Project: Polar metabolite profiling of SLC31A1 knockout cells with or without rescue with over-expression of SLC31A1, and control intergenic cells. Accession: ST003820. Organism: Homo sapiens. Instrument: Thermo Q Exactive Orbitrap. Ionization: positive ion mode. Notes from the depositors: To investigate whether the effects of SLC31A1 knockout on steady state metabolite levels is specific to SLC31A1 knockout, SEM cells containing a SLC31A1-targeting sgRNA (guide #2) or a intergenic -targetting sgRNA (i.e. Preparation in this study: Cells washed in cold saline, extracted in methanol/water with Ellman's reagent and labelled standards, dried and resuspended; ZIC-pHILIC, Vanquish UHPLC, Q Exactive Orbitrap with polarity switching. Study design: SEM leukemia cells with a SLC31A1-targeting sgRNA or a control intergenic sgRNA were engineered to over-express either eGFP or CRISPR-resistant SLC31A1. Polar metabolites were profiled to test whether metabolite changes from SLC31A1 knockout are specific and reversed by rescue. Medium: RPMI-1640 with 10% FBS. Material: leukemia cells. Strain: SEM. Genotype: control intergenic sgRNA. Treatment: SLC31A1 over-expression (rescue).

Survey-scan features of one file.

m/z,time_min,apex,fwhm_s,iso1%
74.096,9.72,5.9e6,26,-
83.060,9.72,4.7e6,104,-
247.140,9.72,4.0e6,11,-
216.063,9.74,9.3e6,11,7
106.050,9.74,9.2e6,11,4
395.161,9.77,4.1e6,18,-
132.102,9.80,5.3e6,16,-
262.051,9.82,4.0e7,27,4
84.044,9.82,1.4e7,13,4
184.062,9.82,1.0e7,14,-
184.139,9.82,4.8e6,21,-
148.060,9.85,3.3e8,14,5
130.050,9.85,8.3e7,10,6
184.065,9.85,2.2e7,16,-
102.055,9.85,1.2e7,13,9
550.206,9.85,1.0e7,11,19
184.006,9.85,6.5e6,14,-
184.073,9.88,3.0e9,16,5
125.000,9.88,1.2e7,16,-
185.071,9.88,1.0e7,14,-
339.108,9.88,6.7e6,14,9
389.122,9.88,4.5e6,14,19
367.139,9.90,4.2e8,14,12
184.067,9.90,1.8e7,16,-
206.055,9.90,1.5e7,22,6
427.106,9.90,1.1e7,18,16
184.008,9.90,5.3e6,10,-
688.136,10.01,6.4e6,11,30
136.060,10.01,6.3e6,18,-
505.070,10.06,7.8e7,14,20
508.073,10.06,5.4e6,14,14
527.052,10.09,4.2e6,14,24
132.102,10.12,1.0e7,43,6
85.076,10.12,8.1e6,6,-
124.087,10.12,5.5e6,14,-
103.087,10.12,5.5e6,6,-
98.071,10.12,5.0e6,6,-
428.037,10.20,1.0e7,16,11
74.096,10.22,7.3e6,79,-
112.087,10.22,4.9e6,18,5
